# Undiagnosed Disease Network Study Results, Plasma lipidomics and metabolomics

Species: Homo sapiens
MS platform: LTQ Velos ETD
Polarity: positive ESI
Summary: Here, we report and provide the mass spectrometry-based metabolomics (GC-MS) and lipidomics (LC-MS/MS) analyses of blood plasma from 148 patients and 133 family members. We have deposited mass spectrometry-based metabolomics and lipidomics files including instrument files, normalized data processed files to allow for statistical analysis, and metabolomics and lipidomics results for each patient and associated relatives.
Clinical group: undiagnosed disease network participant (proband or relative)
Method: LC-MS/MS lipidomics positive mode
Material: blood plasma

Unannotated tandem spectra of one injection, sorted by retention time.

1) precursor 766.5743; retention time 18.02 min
> 183.9890(100%)
> 583.4017(13%)
> 707.3873(55%)

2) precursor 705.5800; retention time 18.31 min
> 184.0731(100%)
> 185.0767(27%)
> 186.0775(11%)

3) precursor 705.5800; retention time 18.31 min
> 184.0241(100%)
> 185.0347(30%)
> 186.0149(10%)
> 686.5067(5%)
> 687.5900(14%)

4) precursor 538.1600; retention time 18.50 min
> 281.0992(8%)
> 282.0758(4%)
> 283.0748(12%)
> 505.1130(44%)
> 519.8690(4%)
> 521.1133(100%)

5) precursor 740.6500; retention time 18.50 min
> 183.9869(100%)
> 184.9937(23%)
> 186.0095(8%)
> 710.6865(9%)
> 722.5352(16%)

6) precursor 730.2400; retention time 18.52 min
> 183.9975(74%)
> 237.0518(17%)
> 679.9064(5%)
> 681.0900(100%)
> 711.5195(9%)

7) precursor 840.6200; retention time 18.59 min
> 655.5406(89%)
> 781.4810(11%)
> 782.6047(100%)

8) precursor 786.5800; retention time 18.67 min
> 124.9996(5%)
> 184.0731(100%)
> 185.0767(41%)
> 186.0775(37%)
> 187.0810(7%)

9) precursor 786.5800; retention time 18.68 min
> 183.9514(100%)
> 184.9450(41%)
> 185.9658(33%)
> 186.9666(7%)
> 645.4269(18%)
> 743.3348(17%)

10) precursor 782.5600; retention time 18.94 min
> 184.0388(57%)
> 598.5129(12%)
> 599.4843(19%)
> 721.6078(7%)
> 722.5446(37%)
> 723.5705(100%)

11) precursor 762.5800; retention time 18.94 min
> 184.0731(100%)
> 185.0767(45%)
> 186.0775(44%)
> 187.0813(11%)

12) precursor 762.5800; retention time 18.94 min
> 183.9682(100%)
> 185.0038(52%)
> 186.0078(54%)
> 186.9957(13%)

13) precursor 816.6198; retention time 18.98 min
> 183.9651(6%)
> 631.4512(27%)
> 675.5388(14%)
> 757.4879(10%)
> 758.4796(100%)
> 799.3549(4%)

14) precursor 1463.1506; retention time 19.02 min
> 705.5090(53%)
> 758.4932(100%)
> 772.5265(8%)
> 941.5575(79%)

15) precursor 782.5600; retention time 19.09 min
> 184.0344(31%)
> 598.4819(19%)
> 599.5029(7%)
> 721.6233(12%)
> 722.4775(100%)
> 723.4343(37%)

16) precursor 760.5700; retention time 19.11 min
> 183.9944(100%)
> 184.9706(30%)
> 185.9765(12%)

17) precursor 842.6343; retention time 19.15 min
> 146.9816(23%)
> 184.0731(100%)
> 637.5168(11%)
> 659.5007(64%)
> 783.4917(12%)

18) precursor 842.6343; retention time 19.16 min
> 183.9972(5%)
> 659.4412(17%)
> 783.4251(100%)
> 784.4913(28%)

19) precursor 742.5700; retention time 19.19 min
> 184.0483(100%)
> 559.4736(11%)
> 599.5020(6%)
> 600.5674(12%)
> 601.5311(73%)
> 683.4266(69%)

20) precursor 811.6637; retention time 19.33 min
> 183.9775(100%)
> 184.9802(26%)
> 186.0461(13%)

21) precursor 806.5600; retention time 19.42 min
> 146.9818(45%)
> 184.0733(10%)
> 601.5195(26%)
> 623.5012(100%)
> 747.4935(62%)
> 806.5667(37%)

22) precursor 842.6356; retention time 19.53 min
> 125.0001(4%)
> 146.9817(9%)
> 184.0732(100%)
> 659.5305(14%)
> 783.5219(12%)

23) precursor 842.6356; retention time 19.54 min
> 184.0544(7%)
> 657.6885(8%)
> 782.6192(18%)
> 783.5383(90%)
> 784.6486(100%)

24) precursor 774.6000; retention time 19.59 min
> 183.9863(100%)
> 184.9793(24%)
> 185.9901(9%)
> 390.1956(12%)
> 520.2443(6%)
> 715.4707(6%)

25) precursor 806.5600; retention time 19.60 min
> 146.9818(49%)
> 184.0733(16%)
> 601.5194(26%)
> 623.5011(100%)
> 747.4935(49%)
> 806.5667(26%)

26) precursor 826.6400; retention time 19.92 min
> 165.8681(5%)
> 184.0733(100%)
> 207.9968(6%)
> 226.2603(5%)
> 288.8096(6%)
> 343.7039(5%)
> 358.3024(6%)
> 372.8558(4%)
> 384.3927(4%)
> 469.2955(7%)
> 562.9363(5%)
> 707.6210(5%)

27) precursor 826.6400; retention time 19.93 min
> 184.0028(31%)
> 462.3678(21%)
> 464.2437(12%)
> 545.5458(10%)
> 559.4955(8%)
> 603.4680(11%)
> 641.2798(11%)
> 643.5259(8%)
> 766.7114(15%)
> 767.4342(100%)
> 768.5730(50%)
> 794.5899(15%)
> 800.8768(10%)
> 808.9937(8%)

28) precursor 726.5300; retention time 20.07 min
> 361.3029(21%)
> 362.3056(34%)
> 363.3400(15%)
> 364.2834(91%)
> 365.2719(100%)
> 366.2774(32%)
> 585.6212(5%)
> 707.5500(27%)
> 708.5377(25%)

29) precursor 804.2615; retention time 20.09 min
> 237.0312(28%)
> 533.0158(4%)
> 754.2651(12%)
> 755.1302(100%)

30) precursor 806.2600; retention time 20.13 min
> 184.0731(15%)
> 237.0792(100%)
> 238.0797(27%)
> 239.0756(26%)
> 311.0975(6%)

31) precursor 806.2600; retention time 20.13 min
> 237.0339(18%)
> 238.0676(6%)
> 239.0534(6%)
> 747.5394(13%)
> 756.4861(18%)
> 757.1706(100%)

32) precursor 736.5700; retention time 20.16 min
> 184.0732(100%)
> 185.0768(24%)
> 186.0776(11%)

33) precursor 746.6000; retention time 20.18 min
> 184.0102(95%)
> 185.0127(23%)
> 186.0494(8%)
> 386.2889(6%)
> 605.4633(18%)
> 623.5045(7%)
> 703.4338(100%)

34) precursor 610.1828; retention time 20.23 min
> 147.0656(5%)
> 149.0448(15%)
> 221.0844(31%)
> 239.0950(9%)
> 266.9990(11%)
> 281.0512(20%)
> 285.0097(20%)
> 299.0617(14%)
> 355.0699(100%)
> 400.9844(16%)
> 415.0368(11%)
> 418.9951(4%)

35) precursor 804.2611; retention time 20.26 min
> 237.0416(24%)
> 744.4304(10%)
> 745.4911(6%)
> 755.0683(100%)

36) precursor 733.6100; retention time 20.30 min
> 184.0731(100%)
> 185.0768(25%)
> 186.0775(11%)

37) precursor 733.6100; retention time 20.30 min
> 183.9920(100%)
> 184.9948(28%)
> 186.0061(9%)
> 715.5502(12%)

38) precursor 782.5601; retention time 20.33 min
> 146.9818(100%)
> 184.0733(95%)
> 467.2538(7%)
> 577.5190(51%)
> 599.5009(59%)
> 723.4941(15%)
> 782.5670(5%)

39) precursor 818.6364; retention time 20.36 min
> 183.9928(55%)
> 677.1288(5%)
> 759.4728(30%)
> 760.5992(100%)

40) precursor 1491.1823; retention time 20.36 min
> 731.5284(57%)
> 760.5534(85%)
> 774.5316(7%)
> 943.5969(100%)

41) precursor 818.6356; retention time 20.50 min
> 183.9530(46%)
> 504.4347(6%)
> 552.3437(8%)
> 633.4636(8%)
> 677.4871(8%)
> 759.5213(16%)
> 760.4510(100%)
> 800.6658(4%)

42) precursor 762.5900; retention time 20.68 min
> 183.9725(100%)
> 184.9789(28%)
> 185.9744(10%)
> 378.2178(20%)
> 385.1832(7%)
> 744.5112(4%)

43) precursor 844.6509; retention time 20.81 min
> 659.4973(19%)
> 785.3840(12%)
> 786.5250(100%)

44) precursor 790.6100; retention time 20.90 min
> 124.9997(5%)
> 184.0732(100%)
> 185.0768(40%)
> 186.0776(39%)
> 187.0812(8%)
> 649.5182(6%)

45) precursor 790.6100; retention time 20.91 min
> 184.0410(100%)
> 185.0316(45%)
> 186.0538(40%)
> 187.0604(9%)
> 649.5162(48%)
> 731.5867(4%)
> 747.5161(46%)

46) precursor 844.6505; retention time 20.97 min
> 184.0291(10%)
> 659.5742(9%)
> 785.4099(15%)
> 786.5099(100%)

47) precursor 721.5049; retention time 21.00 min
> 184.1157(45%)
> 185.1775(4%)
> 280.3482(100%)
> 281.3508(20%)
> 282.3253(5%)
> 467.4448(7%)
> 479.1962(5%)
> 566.5049(5%)
> 576.4534(5%)
> 578.5261(8%)
> 580.5394(12%)
> 597.5857(4%)
> 661.4318(6%)
> 704.6083(8%)

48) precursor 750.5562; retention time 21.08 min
> 184.0013(83%)
> 185.0711(17%)
> 359.2262(10%)
> 361.2930(14%)
> 364.2833(26%)
> 387.2429(10%)
> 390.2194(100%)
> 392.2062(35%)
> 625.4428(37%)
> 626.4922(50%)
> 663.3705(13%)
> 706.3684(7%)
> 707.4518(10%)
> 732.6403(15%)

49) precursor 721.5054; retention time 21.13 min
> 184.0733(100%)
> 185.0770(22%)
> 186.0777(17%)
> 280.3004(5%)

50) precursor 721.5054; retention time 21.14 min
> 184.0737(100%)
> 185.0417(28%)
> 185.9789(13%)
> 280.3182(8%)
> 480.3842(9%)
> 575.4266(8%)
> 597.5239(16%)

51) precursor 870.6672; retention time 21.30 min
> 184.0553(6%)
> 811.5125(15%)
> 812.5455(100%)

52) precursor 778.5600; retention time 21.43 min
> 385.2756(21%)
> 386.2899(35%)
> 387.2908(22%)
> 389.4033(10%)
> 390.3130(24%)
> 392.2964(79%)
> 393.2982(100%)
> 394.2983(46%)
> 637.5812(9%)
> 759.5219(9%)
> 760.5742(31%)

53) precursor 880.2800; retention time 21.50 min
> 163.0602(4%)
> 223.0635(5%)
> 237.0792(100%)
> 238.0797(24%)
> 239.0756(21%)
> 311.0972(5%)

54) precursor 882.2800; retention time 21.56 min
> 163.0600(5%)
> 223.0635(4%)
> 237.0792(100%)
> 238.0798(42%)
> 239.0757(56%)
> 240.0765(11%)
> 311.0981(4%)
> 313.0948(5%)

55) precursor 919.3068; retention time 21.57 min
> 490.3017(4%)
> 734.2399(4%)
> 787.6199(4%)
> 833.5958(7%)
> 834.5383(100%)
> 836.4308(5%)
> 844.7325(4%)
> 858.6293(4%)
> 859.6139(13%)
> 860.6469(7%)
> 900.8066(6%)
> 901.7202(6%)

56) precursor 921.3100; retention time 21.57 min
> 606.6399(10%)
> 684.5992(7%)
> 714.5049(9%)
> 728.6866(10%)
> 738.4827(10%)
> 776.6271(7%)
> 789.5933(9%)
> 823.7972(12%)
> 835.6251(100%)
> 836.5704(58%)
> 861.3822(22%)
> 881.5911(7%)
> 902.2755(12%)
> 903.7375(11%)

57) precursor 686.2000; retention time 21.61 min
> 149.0448(58%)
> 221.0843(68%)
> 225.0433(35%)
> 341.0176(88%)
> 342.0177(47%)
> 343.0157(100%)
> 355.0697(61%)
> 356.0714(32%)
> 357.0672(68%)
> 359.0283(62%)
> 360.0291(38%)
> 361.0261(73%)
> 429.0882(27%)
> 431.0869(49%)

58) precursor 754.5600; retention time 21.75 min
> 361.1946(17%)
> 362.1823(29%)
> 363.2083(21%)
> 392.2110(64%)
> 393.2083(100%)
> 394.2032(54%)
> 613.4444(7%)
> 735.5082(4%)
> 736.4675(28%)

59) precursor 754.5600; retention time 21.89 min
> 361.2261(17%)
> 362.2474(28%)
> 363.2424(19%)
> 392.2444(68%)
> 393.2540(100%)
> 394.2332(56%)
> 613.5153(6%)
> 736.4880(28%)

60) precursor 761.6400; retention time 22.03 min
> 184.0238(100%)
> 185.0387(27%)
> 185.9820(11%)
> 743.6271(21%)

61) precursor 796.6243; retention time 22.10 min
> 184.0300(32%)
> 655.5839(100%)

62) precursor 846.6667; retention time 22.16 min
> 128.9719(5%)
> 146.9818(11%)
> 184.0731(100%)
> 343.2276(6%)
> 420.2975(7%)
> 518.1348(7%)
> 658.1132(6%)
> 663.5602(13%)
> 752.7902(6%)
> 787.5560(29%)

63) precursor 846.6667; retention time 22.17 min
> 184.1441(9%)
> 530.3799(4%)
> 661.5237(76%)
> 663.6277(4%)
> 786.8354(7%)
> 787.5395(80%)
> 788.5983(100%)
> 807.6263(9%)
> 816.2330(5%)
> 828.6466(7%)
> 837.3442(5%)

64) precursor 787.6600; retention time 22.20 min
> 184.0112(100%)
> 184.9884(25%)
> 186.1010(5%)
> 769.6573(21%)

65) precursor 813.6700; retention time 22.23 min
> 184.0021(100%)
> 185.0126(25%)
> 185.9692(6%)
> 794.6989(5%)
> 795.5836(23%)

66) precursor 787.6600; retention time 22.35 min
> 184.0411(100%)
> 185.0164(22%)
> 186.1135(6%)
> 769.7432(17%)

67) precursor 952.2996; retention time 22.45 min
> 236.9964(20%)
> 607.0523(4%)
> 681.0569(9%)
> 902.2675(14%)
> 903.1423(100%)

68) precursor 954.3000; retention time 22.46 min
> 223.0638(6%)
> 237.0794(100%)
> 238.0800(25%)
> 239.0759(19%)
> 311.0979(5%)

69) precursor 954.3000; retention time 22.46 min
> 237.0444(15%)
> 238.0647(4%)
> 239.0252(4%)
> 683.1528(6%)
> 903.7635(9%)
> 904.5169(25%)
> 905.1880(100%)

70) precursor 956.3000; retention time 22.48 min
> 163.0603(4%)
> 223.0639(6%)
> 237.0794(100%)
> 238.0800(43%)
> 239.0758(44%)
> 240.0766(9%)
> 311.0979(5%)
> 313.0960(5%)

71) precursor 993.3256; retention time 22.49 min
> 383.9567(25%)
> 443.1285(23%)
> 583.6288(43%)
> 683.2530(24%)
> 711.6695(33%)
> 811.3732(33%)
> 908.6671(100%)
> 934.8581(35%)
> 935.8849(79%)
> 959.0382(38%)
> 963.8757(58%)
> 964.5140(23%)
> 975.8062(56%)
> 976.6578(54%)

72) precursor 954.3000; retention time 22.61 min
> 237.1183(12%)
> 238.0918(4%)
> 683.2341(6%)
> 904.0122(11%)
> 905.0837(100%)

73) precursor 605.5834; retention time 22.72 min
> 264.2884(5%)
> 299.2627(82%)
> 300.1787(6%)
> 345.2901(4%)
> 346.3235(86%)
> 569.5842(6%)
> 570.5338(97%)
> 587.7722(20%)
> 588.5361(100%)

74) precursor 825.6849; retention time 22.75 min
> 184.0215(100%)
> 765.6018(6%)
> 766.5583(27%)
> 807.6594(24%)

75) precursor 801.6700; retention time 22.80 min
> 184.0045(100%)
> 184.9991(19%)
> 782.6085(14%)
> 783.6103(13%)

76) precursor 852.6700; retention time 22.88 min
> 184.0038(100%)
> 185.0030(21%)
> 186.0208(6%)
> 792.5595(16%)
> 793.5684(31%)
> 809.5983(6%)

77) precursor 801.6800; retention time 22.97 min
> 183.9864(100%)
> 184.9767(11%)
> 660.6010(5%)
> 782.5776(8%)
> 783.5916(10%)

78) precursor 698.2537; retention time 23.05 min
> 147.0656(17%)
> 149.0448(49%)
> 167.0555(6%)
> 207.0322(23%)
> 209.0117(5%)
> 221.0843(100%)
> 225.0428(62%)
> 239.0949(29%)
> 281.0511(41%)
> 295.1031(26%)
> 299.0615(27%)
> 355.0695(8%)
> 369.1213(9%)

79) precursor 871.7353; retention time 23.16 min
> 633.4526(27%)
> 687.7100(13%)
> 688.6533(100%)
> 689.5358(19%)
> 786.6829(12%)
> 787.7476(21%)
> 811.6115(15%)
> 812.5959(83%)
> 813.6263(87%)
> 825.7308(23%)
> 826.7111(16%)
> 835.8303(17%)
> 852.6463(36%)
> 853.7883(62%)

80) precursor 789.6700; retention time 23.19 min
> 183.9761(100%)
> 184.9704(21%)
> 185.9640(6%)
> 770.5883(13%)
> 771.5780(13%)

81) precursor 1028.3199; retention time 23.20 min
> 207.0689(4%)
> 223.0639(7%)
> 237.0794(100%)
> 238.0800(24%)
> 239.0759(16%)
> 311.0982(5%)

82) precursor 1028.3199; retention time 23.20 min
> 237.0613(11%)
> 757.2025(6%)
> 978.5154(27%)
> 979.2359(100%)

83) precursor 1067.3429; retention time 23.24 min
> 382.2509(5%)
> 936.8036(6%)
> 955.7394(13%)
> 956.4287(28%)
> 1011.5707(65%)
> 1012.5546(100%)
> 1013.9502(7%)

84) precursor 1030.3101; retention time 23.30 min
> 223.0631(7%)
> 237.0795(100%)
> 238.0804(35%)
> 239.0758(40%)
> 240.0765(7%)

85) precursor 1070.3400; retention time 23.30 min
> 526.1908(34%)
> 790.5702(35%)
> 804.3521(39%)
> 808.4927(70%)
> 816.9652(78%)
> 819.8356(51%)
> 881.9397(34%)
> 937.8403(59%)
> 1010.8077(37%)
> 1014.6080(88%)
> 1018.3358(37%)
> 1025.0842(52%)
> 1026.9535(100%)
> 1051.9902(56%)

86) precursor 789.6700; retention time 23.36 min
> 184.0336(100%)
> 185.0162(26%)
> 186.0167(10%)
> 770.6269(6%)
> 771.6725(19%)

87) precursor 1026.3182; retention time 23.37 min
> 237.0405(19%)
> 311.1464(4%)
> 681.1862(5%)
> 755.2227(9%)
> 976.3957(18%)
> 977.1980(100%)

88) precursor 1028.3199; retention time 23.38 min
> 223.0625(6%)
> 237.0793(100%)
> 238.0801(14%)
> 239.0749(17%)
> 311.0977(7%)
> 323.2747(4%)
> 362.2631(4%)
> 851.5750(4%)

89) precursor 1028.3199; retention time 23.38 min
> 237.0221(12%)
> 239.0817(4%)
> 757.1403(4%)
> 978.5083(28%)
> 979.2269(100%)

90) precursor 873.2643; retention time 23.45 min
> 309.2611(15%)
> 689.5567(8%)
> 690.5380(4%)
> 813.4626(100%)
> 814.6172(56%)
> 826.7867(6%)
> 827.5923(6%)
> 835.6318(6%)
> 836.9115(6%)
> 843.5343(9%)
> 854.6823(25%)
> 855.6880(27%)
> 856.5808(5%)

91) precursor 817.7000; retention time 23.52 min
> 183.9671(100%)
> 184.9616(25%)
> 186.0159(9%)
> 799.6288(13%)
